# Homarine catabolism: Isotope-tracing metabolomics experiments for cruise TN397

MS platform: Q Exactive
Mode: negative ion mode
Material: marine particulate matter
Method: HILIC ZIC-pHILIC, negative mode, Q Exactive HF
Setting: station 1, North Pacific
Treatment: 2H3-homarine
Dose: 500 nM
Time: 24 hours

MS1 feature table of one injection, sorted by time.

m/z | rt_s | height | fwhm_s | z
88.9870 | 321 | 5.1e4 | 25 | -
80.9157 | 322 | 6.8e4 | 99 | -
108.0323 | 323 | 6.3e4 | 13 | -
151.0506 | 323 | 5.1e4 | 16 | -
176.0459 | 323 | 5.0e4 | 7 | -
96.0193 | 324 | 6.4e4 | 37 | -
85.0032 | 324 | 6.3e4 | 24 | -
82.9599 | 324 | 6.1e4 | 19 | -
68.0243 | 326 | 9.0e4 | 8 | -
238.1276 | 326 | 6.1e4 | 16 | -
176.0936 | 326 | 5.8e4 | 6 | -
66.0166 | 326 | 5.5e4 | 7 | -
164.0571 | 326 | 5.1e4 | 7 | -
293.1764 | 327 | 7.3e4 | 158 | -
128.0344 | 327 | 5.7e4 | 26 | -
132.0387 | 327 | 5.3e4 | 11 | -
147.0556 | 327 | 5.1e4 | 24 | -
122.0350 | 328 | 5.5e5 | 6 | -
80.0243 | 328 | 1.4e5 | 28 | -
94.0036 | 328 | 1.3e5 | 10 | -
126.0300 | 328 | 8.1e4 | 15 | -
207.0660 | 330 | 7.2e4 | 30 | -
337.9066 | 330 | 5.0e4 | 8 | -
107.0604 | 331 | 5.6e4 | 21 | -
222.9700 | 331 | 5.0e4 | 6 | -
61.0049 | 333 | 6.4e4 | 9 | -
61.0013 | 334 | 2.7e5 | 7 | -
112.0506 | 335 | 1.9e5 | 6 | -
138.0300 | 335 | 1.5e5 | 61 | -
166.0617 | 335 | 1.3e5 | 9 | -
61.0269 | 335 | 1.2e5 | 37 | -
218.1048 | 335 | 1.1e5 | 4 | -
110.0714 | 335 | 9.9e4 | 11 | -
126.0299 | 335 | 8.9e4 | 20 | -
99.0553 | 335 | 8.7e4 | 20 | -
154.0614 | 335 | 8.7e4 | 14 | -
126.0663 | 335 | 7.8e4 | 10 | -
241.0845 | 335 | 7.3e4 | 11 | -
164.0571 | 335 | 7.2e4 | 11 | -
141.0661 | 335 | 5.8e4 | 16 | -
158.0546 | 335 | 5.1e4 | 16 | -
214.0806 | 336 | 9.3e4 | 28 | -
91.0389 | 336 | 5.5e4 | 23 | -
112.0142 | 336 | 5.3e4 | 12 | -
180.0776 | 337 | 6.8e4 | 14 | -
105.9823 | 337 | 5.2e4 | 8 | -
90.0087 | 338 | 5.6e5 | 25 | -
162.0778 | 338 | 2.7e5 | 90 | -
184.0624 | 338 | 2.0e5 | 13 | -
115.0292 | 338 | 1.4e5 | 6 | -
158.0716 | 338 | 1.4e5 | 20 | -
122.0714 | 338 | 1.3e5 | 10 | -
193.0728 | 338 | 9.0e4 | 27 | -
200.0575 | 338 | 8.8e4 | 22 | -
143.0355 | 338 | 8.7e4 | 39 | -
139.0617 | 338 | 7.5e4 | 7 | -
191.0570 | 338 | 7.4e4 | 77 | -
137.0711 | 338 | 7.0e4 | 46 | -
149.0542 | 338 | 6.8e4 | 22 | -
230.1048 | 338 | 6.4e4 | 16 | -
159.0305 | 338 | 6.3e4 | 6 | -
132.0388 | 338 | 5.9e4 | 6 | -
124.0586 | 338 | 5.8e4 | 14 | -
187.0983 | 338 | 5.2e4 | 13 | -
148.0702 | 338 | 5.1e4 | 11 | -
140.9855 | 339 | 1.1e5 | 37 | -
248.7664 | 339 | 6.1e4 | 6 | -
108.0323 | 339 | 5.1e4 | 6 | -
61.0006 | 340 | 5.6e5 | 48 | -
115.0754 | 340 | 3.2e5 | 48 | -
82.9599 | 340 | 7.9e4 | 6 | -
205.0730 | 340 | 6.5e4 | 10 | -
82.0481 | 340 | 6.3e4 | 17 | -
151.0506 | 341 | 6.6e4 | 9 | -
61.0359 | 342 | 1.2e5 | 21 | -
137.0541 | 342 | 5.8e4 | 32 | -
188.0935 | 343 | 1.2e5 | 25 | -
178.0728 | 343 | 7.5e4 | 16 | -
149.0712 | 343 | 6.1e4 | 12 | -
228.0890 | 344 | 8.9e4 | 18 | -
215.0931 | 344 | 7.9e4 | 22 | -
132.0194 | 344 | 6.8e4 | 46 | -
215.0998 | 344 | 5.5e4 | 6 | -
90.0266 | 345 | 1.9e5 | 35 | -
157.0113 | 346 | 6.6e4 | 10 | -
239.1400 | 346 | 6.0e4 | 17 | -
93.0276 | 347 | 8.6e4 | 26 | -
116.0244 | 348 | 3.3e5 | 25 | -
172.0622 | 348 | 3.1e5 | 26 | -
160.0509 | 348 | 2.1e5 | 23 | -
213.0892 | 348 | 1.4e5 | 33 | -
189.0889 | 348 | 6.9e4 | 13 | -
227.1048 | 348 | 6.6e4 | 15 | -
229.0845 | 348 | 6.4e4 | 8 | -
151.0699 | 348 | 6.4e4 | 16 | -
182.0465 | 348 | 6.3e4 | 7 | -
106.0970 | 348 | 5.2e4 | 9 | -
105.9823 | 349 | 5.9e4 | 8 | -
77.9685 | 349 | 4.9e4 | 8 | -
61.0176 | 350 | 4.6e5 | 7 | -
139.9372 | 350 | 7.0e4 | 74 | -
221.1547 | 350 | 6.7e4 | 42 | -
211.9116 | 350 | 6.7e4 | 9 | -
248.7659 | 350 | 6.7e4 | 9 | -
108.0445 | 351 | 7.4e4 | 38 | -
151.0506 | 351 | 5.6e4 | 15 | -
227.1049 | 354 | 5.4e4 | 10 | -
169.0513 | 355 | 1.0e5 | 26 | -
66.0166 | 355 | 6.5e4 | 16 | -
96.0193 | 355 | 5.5e4 | 6 | -
119.0434 | 355 | 5.3e4 | 11 | -
215.0996 | 355 | 4.9e4 | 5 | -
199.1700 | 356 | 6.1e4 | 18 | -
214.0802 | 357 | 8.4e4 | 12 | -
238.1279 | 357 | 5.9e4 | 15 | -
205.0728 | 359 | 5.4e4 | 18 | -
124.0575 | 359 | 5.2e4 | 7 | -
122.0544 | 360 | 5.8e4 | 14 | -
116.9335 | 360 | 5.8e4 | 42 | -
222.9698 | 360 | 5.6e4 | 19 | -
176.0936 | 360 | 5.0e4 | 8 | -
61.0174 | 361 | 4.5e5 | 5 | -
82.9598 | 361 | 6.9e4 | 11 | -
171.1384 | 362 | 7.9e4 | 6 | -
131.0435 | 362 | 7.9e4 | 26 | -
103.0291 | 362 | 5.6e4 | 11 | -
116.0244 | 362 | 2.7e5 | 34 | -
119.0605 | 362 | 2.0e5 | 13 | -
110.0713 | 362 | 7.3e4 | 25 | -
137.0541 | 362 | 6.2e4 | 13 | -
149.0541 | 362 | 6.0e4 | 15 | -
129.0298 | 362 | 6.0e4 | 20 | -
134.0544 | 362 | 5.4e4 | 16 | -
147.0556 | 362 | 5.1e4 | 21 | -
117.0448 | 363 | 1.1e5 | 45 | -
235.1213 | 363 | 1.0e5 | 19 | -
159.0304 | 363 | 6.6e4 | 7 | -
152.0380 | 363 | 6.1e4 | 12 | -
97.0033 | 364 | 6.4e4 | 23 | -
78.9657 | 364 | 6.3e4 | 22 | -
228.0699 | 364 | 5.7e4 | 20 | -
79.9562 | 365 | 5.2e4 | 9 | -
128.0344 | 366 | 7.0e4 | 35 | -
180.0775 | 366 | 6.8e4 | 12 | -
123.0302 | 366 | 5.4e4 | 5 | -
115.0139 | 368 | 6.5e4 | 10 | -
107.0604 | 368 | 5.8e4 | 15 | -
92.0260 | 370 | 5.6e4 | 15 | -
91.0389 | 371 | 2.8e5 | 18 | -
61.0027 | 371 | 2.3e5 | 5 | -
77.9685 | 371 | 6.6e4 | 11 | -
129.0548 | 371 | 5.4e4 | 52 | -
243.0999 | 373 | 6.1e4 | 30 | -
237.1244 | 373 | 3.7e5 | 303 | -
109.9410 | 373 | 5.4e4 | 30 | -
213.0891 | 374 | 1.2e5 | 15 | -
155.0355 | 377 | 7.6e4 | 28 | -
95.9791 | 378 | 5.2e5 | 110 | -
96.9764 | 378 | 3.8e5 | 136 | -
160.0622 | 378 | 2.1e5 | 8 | -
202.0731 | 378 | 1.8e5 | 9 | -
139.0504 | 378 | 1.3e5 | 5 | -
63.9995 | 378 | 1.0e5 | 138 | -
192.0887 | 378 | 1.0e5 | 16 | -
215.1047 | 378 | 9.5e4 | 10 | -
218.1045 | 378 | 8.2e4 | 7 | -
228.0889 | 378 | 8.1e4 | 19 | -
230.1049 | 378 | 7.9e4 | 4 | -
217.0842 | 378 | 7.6e4 | 12 | -
336.3278 | 378 | 6.0e4 | 27 | -
231.1001 | 378 | 5.5e4 | 10 | -
152.0821 | 378 | 5.3e4 | 6 | -
199.1701 | 378 | 5.3e4 | 38 | -
135.0667 | 379 | 4.1e5 | 6 | -
84.0192 | 379 | 2.5e5 | 7 | -
133.0399 | 379 | 1.9e5 | 4 | -
135.0554 | 379 | 1.9e5 | 21 | -
179.0571 | 379 | 1.7e5 | 5 | -
123.0667 | 379 | 1.7e5 | 7 | -
165.0776 | 379 | 1.6e5 | 11 | -
174.0667 | 379 | 1.2e5 | 20 | -
119.0479 | 379 | 1.0e5 | 5 | -
154.0614 | 379 | 9.5e4 | 7 | -
211.0735 | 379 | 9.0e4 | 77 | -
193.0727 | 379 | 8.4e4 | 27 | -
149.0542 | 379 | 8.4e4 | 5 | -
137.0540 | 379 | 7.5e4 | 13 | -
237.0893 | 379 | 6.5e4 | 20 | -
108.0323 | 379 | 6.3e4 | 9 | -
178.0730 | 379 | 6.2e4 | 14 | -
200.0575 | 379 | 6.1e4 | 31 | -
229.0844 | 379 | 6.0e4 | 11 | -
189.0889 | 379 | 6.0e4 | 19 | -
223.0735 | 379 | 5.5e4 | 9 | -
170.0467 | 379 | 5.5e4 | 12 | -
96.0444 | 381 | 8.4e4 | 17 | -
61.0175 | 382 | 4.5e5 | 5 | -
172.0068 | 382 | 2.5e5 | 18 | -
94.0036 | 382 | 1.1e5 | 14 | -
239.1401 | 382 | 8.6e4 | 62 | -
116.0343 | 382 | 5.5e4 | 62 | -
151.0505 | 384 | 6.6e4 | 28 | -
123.0303 | 384 | 5.0e4 | 21 | -
61.0271 | 385 | 1.0e5 | 50 | -
82.9598 | 388 | 7.2e4 | 15 | -
214.0805 | 389 | 1.3e5 | 39 | -
199.0620 | 389 | 5.7e4 | 9 | -
157.0114 | 389 | 5.7e4 | 14 | -
179.0570 | 390 | 1.7e5 | 4 | -
119.0479 | 390 | 8.5e4 | 11 | -
137.0824 | 390 | 7.4e4 | 8 | -
230.1046 | 390 | 7.2e4 | 8 | -
164.0570 | 390 | 7.1e4 | 13 | -
205.0730 | 390 | 6.7e4 | 7 | -
187.0733 | 390 | 6.7e4 | 33 | -
103.0290 | 390 | 5.5e4 | 10 | -
115.0754 | 391 | 3.4e5 | 49 | -
213.0893 | 391 | 1.1e5 | 21 | -
112.0142 | 391 | 8.4e4 | 18 | -
218.1045 | 391 | 7.4e4 | 6 | -
100.0029 | 391 | 6.9e4 | 19 | -
238.1278 | 391 | 5.9e4 | 32 | -
107.0604 | 391 | 5.0e4 | 6 | -
169.0976 | 392 | 2.0e5 | 106 | -
210.0593 | 393 | 1.6e5 | 24 | -
143.0353 | 393 | 8.3e4 | 10 | -
208.1101 | 393 | 6.3e4 | 18 | -
132.0194 | 393 | 5.2e4 | 10 | -
227.1048 | 394 | 7.1e4 | 26 | -
243.1000 | 394 | 5.9e4 | 12 | -
124.0585 | 394 | 5.6e4 | 10 | -
132.0387 | 394 | 5.5e4 | 12 | -
243.0623 | 395 | 8.6e4 | 15 | -
212.2359 | 397 | 5.8e4 | 4 | -
141.0661 | 397 | 4.9e4 | 6 | -
211.9118 | 398 | 7.1e4 | 15 | -
228.0698 | 398 | 5.5e4 | 29 | -
61.0272 | 400 | 9.6e4 | 12 | -
96.9763 | 401 | 3.4e5 | 39 | -
61.0362 | 401 | 1.3e5 | 57 | -
133.0398 | 403 | 4.3e5 | 5 | -
119.0241 | 403 | 3.3e5 | 6 | -
116.0244 | 403 | 3.1e5 | 9 | -
160.0509 | 403 | 2.5e5 | 6 | -
149.0825 | 403 | 2.1e5 | 8 | -
110.0714 | 403 | 2.0e5 | 13 | -
201.0890 | 403 | 1.9e5 | 13 | -
121.0591 | 403 | 1.6e5 | 8 | -
95.0604 | 403 | 1.4e5 | 8 | -
85.0032 | 403 | 5.1e4 | 23 | -
94.0400 | 406 | 5.8e5 | 5 | -
161.0461 | 406 | 5.8e5 | 6 | -
184.0624 | 406 | 5.5e5 | 4 | -
162.0778 | 406 | 5.5e5 | 5 | -
98.0237 | 406 | 5.4e5 | 5 | -
65.9974 | 406 | 5.2e5 | 6 | -
111.0190 | 406 | 4.8e5 | 6 | -
94.0036 | 406 | 4.6e5 | 4 | -
178.0617 | 406 | 4.5e5 | 7 | -
144.0559 | 406 | 4.4e5 | 5 | -
187.0621 | 406 | 4.3e5 | 5 | -
161.0826 | 406 | 4.3e5 | 5 | -
216.0891 | 406 | 4.3e5 | 6 | -
127.0503 | 406 | 4.2e5 | 4 | -
98.0349 | 406 | 4.2e5 | 4 | -
151.0617 | 406 | 4.1e5 | 8 | -
198.0782 | 406 | 4.1e5 | 5 | -
126.0663 | 406 | 4.0e5 | 5 | -
139.0505 | 406 | 4.0e5 | 5 | -
117.0198 | 406 | 4.0e5 | 6 | -
125.0347 | 406 | 3.9e5 | 5 | -
190.0730 | 406 | 3.6e5 | 7 | -
137.0348 | 406 | 3.6e5 | 5 | -
113.0346 | 406 | 3.6e5 | 6 | -
135.0555 | 406 | 3.6e5 | 5 | -
112.0506 | 406 | 3.5e5 | 4 | -
158.0464 | 406 | 3.5e5 | 5 | -
104.0243 | 406 | 3.5e5 | 5 | -
191.0932 | 406 | 3.4e5 | 5 | -
166.0617 | 406 | 3.4e5 | 6 | -
201.0779 | 406 | 3.4e5 | 5 | -
115.0503 | 406 | 3.3e5 | 4 | -
137.0460 | 406 | 3.3e5 | 5 | -
140.0457 | 406 | 3.3e5 | 4 | -
80.0242 | 406 | 3.3e5 | 5 | -
174.0780 | 406 | 3.3e5 | 7 | -
193.0729 | 406 | 3.3e5 | 5 | -
192.0886 | 406 | 3.2e5 | 6 | -
213.0891 | 406 | 3.2e5 | 5 | -
84.0080 | 406 | 3.1e5 | 179 | -
204.0887 | 406 | 3.0e5 | 5 | -
152.0458 | 406 | 2.9e5 | 5 | -
99.0553 | 406 | 2.8e5 | 4 | -
178.0729 | 406 | 2.7e5 | 5 | -
165.0775 | 406 | 2.7e5 | 5 | -
199.0735 | 406 | 2.7e5 | 7 | -
164.0458 | 406 | 2.6e5 | 5 | -
139.0616 | 406 | 2.6e5 | 5 | -
164.0823 | 406 | 2.6e5 | 9 | -
154.0614 | 406 | 2.6e5 | 7 | -
119.0353 | 406 | 2.5e5 | 4 | -
176.0823 | 406 | 2.5e5 | 5 | -
119.0479 | 406 | 2.5e5 | 7 | -
173.0463 | 406 | 2.5e5 | 5 | -
167.0569 | 406 | 2.3e5 | 104 | -
239.1055 | 406 | 2.3e5 | 5 | -
146.0352 | 406 | 2.2e5 | 7 | -
185.0827 | 406 | 2.1e5 | 8 | -
147.0304 | 406 | 2.1e5 | 5 | -
188.0573 | 406 | 2.1e5 | 9 | -
114.0186 | 406 | 2.1e5 | 23 | -
123.0190 | 406 | 2.0e5 | 5 | -
97.0509 | 406 | 2.0e5 | 5 | -
101.0345 | 406 | 2.0e5 | 4 | -
153.0774 | 406 | 2.0e5 | 6 | -
158.0716 | 406 | 1.9e5 | 7 | -
138.0300 | 406 | 1.9e5 | 6 | -
158.0353 | 406 | 1.9e5 | 7 | -
150.0301 | 406 | 1.9e5 | 9 | -
228.0889 | 406 | 1.9e5 | 6 | -
93.0447 | 406 | 1.9e5 | 6 | -
125.0710 | 406 | 1.9e5 | 7 | -
126.0299 | 406 | 1.8e5 | 6 | -
72.9919 | 406 | 1.8e5 | 4 | -
210.0784 | 406 | 1.8e5 | 7 | -
143.0354 | 406 | 1.7e5 | 9 | -
176.0572 | 406 | 1.6e5 | 12 | -
110.0237 | 406 | 1.6e5 | 8 | -
93.0196 | 406 | 1.6e5 | 6 | -
230.1048 | 406 | 1.6e5 | 10 | -
85.0396 | 406 | 1.6e5 | 9 | -
151.0505 | 406 | 1.5e5 | 8 | -
108.0322 | 406 | 1.5e5 | 6 | -
116.0343 | 406 | 1.4e5 | 7 | -
232.0838 | 406 | 1.4e5 | 6 | -
183.0671 | 406 | 1.4e5 | 6 | -
196.0626 | 406 | 1.3e5 | 7 | -
74.9924 | 406 | 1.3e5 | 5 | -
242.1047 | 406 | 1.2e5 | 6 | -
101.0233 | 406 | 1.1e5 | 5 | -
207.0884 | 406 | 1.1e5 | 6 | -
100.0029 | 406 | 1.0e5 | 16 | -
96.0193 | 406 | 9.7e4 | 22 | -
114.0550 | 406 | 7.2e4 | 16 | -
117.0547 | 406 | 6.1e4 | 11 | -
129.0376 | 408 | 1.0e5 | 5 | -
61.0363 | 410 | 9.2e4 | 30 | -
109.9410 | 410 | 5.5e4 | 27 | -
78.9657 | 411 | 6.1e4 | 17 | -
87.0440 | 412 | 4.4e5 | 16 | -
159.0294 | 412 | 1.7e5 | 18 | -
61.0043 | 412 | 9.0e4 | 8 | -
126.9863 | 412 | 8.8e4 | 13 | -
104.0244 | 413 | 1.5e5 | 9 | -
173.0462 | 415 | 1.8e5 | 12 | -
166.0616 | 415 | 1.3e5 | 6 | -
237.0893 | 415 | 7.4e4 | 9 | -
187.0733 | 415 | 7.0e4 | 9 | -
134.0589 | 415 | 6.4e4 | 23 | -
255.1001 | 415 | 5.6e4 | 6 | -
213.0891 | 416 | 1.1e5 | 14 | -
63.9994 | 416 | 9.5e4 | 70 | -
191.0570 | 416 | 6.2e4 | 10 | -
74.9924 | 416 | 5.0e4 | 13 | -
152.0821 | 417 | 5.2e4 | 12 | -
137.0825 | 417 | 5.0e4 | 5 | -
122.0350 | 418 | 5.7e5 | 10 | -
66.0085 | 418 | 4.1e5 | 10 | -
187.0621 | 418 | 1.5e5 | 8 | -
211.0736 | 418 | 8.5e4 | 6 | -
134.0544 | 418 | 6.6e4 | 10 | -
223.0735 | 418 | 5.4e4 | 6 | -
85.0032 | 419 | 5.0e4 | 6 | -
130.0864 | 419 | 2.0e5 | 18 | -
302.0009 | 420 | 7.4e4 | 20 | -
96.9763 | 421 | 3.3e5 | 6 | -
61.0270 | 424 | 1.1e5 | 22 | -
61.0166 | 425 | 5.7e5 | 15 | -
157.0114 | 425 | 5.6e4 | 30 | -
129.0548 | 425 | 5.2e4 | 27 | -
61.0175 | 426 | 4.2e5 | 8 | -
135.0303 | 426 | 2.0e5 | 18 | -
139.0157 | 426 | 1.7e5 | 22 | -
180.0774 | 426 | 4.9e4 | 12 | -
94.0400 | 427 | 1.4e5 | 6 | -
154.0614 | 427 | 6.3e4 | 6 | -
84.0444 | 427 | 6.1e4 | 13 | -
176.0823 | 427 | 5.4e4 | 9 | -
235.9536 | 429 | 8.6e4 | 15 | -
68.0243 | 429 | 7.3e4 | 32 | -
61.0020 | 430 | 2.7e5 | 7 | -
155.0012 | 430 | 1.0e5 | 14 | -
93.0196 | 430 | 5.8e4 | 15 | -
61.0269 | 430 | 9.3e4 | 15 | -
213.0894 | 430 | 6.3e4 | 6 | -
87.0440 | 433 | 3.8e5 | 123 | -
170.9963 | 434 | 1.0e5 | 50 | -
96.0193 | 434 | 5.1e4 | 19 | -
178.0615 | 434 | 4.9e4 | 9 | -
95.9750 | 435 | 9.8e4 | 36 | -
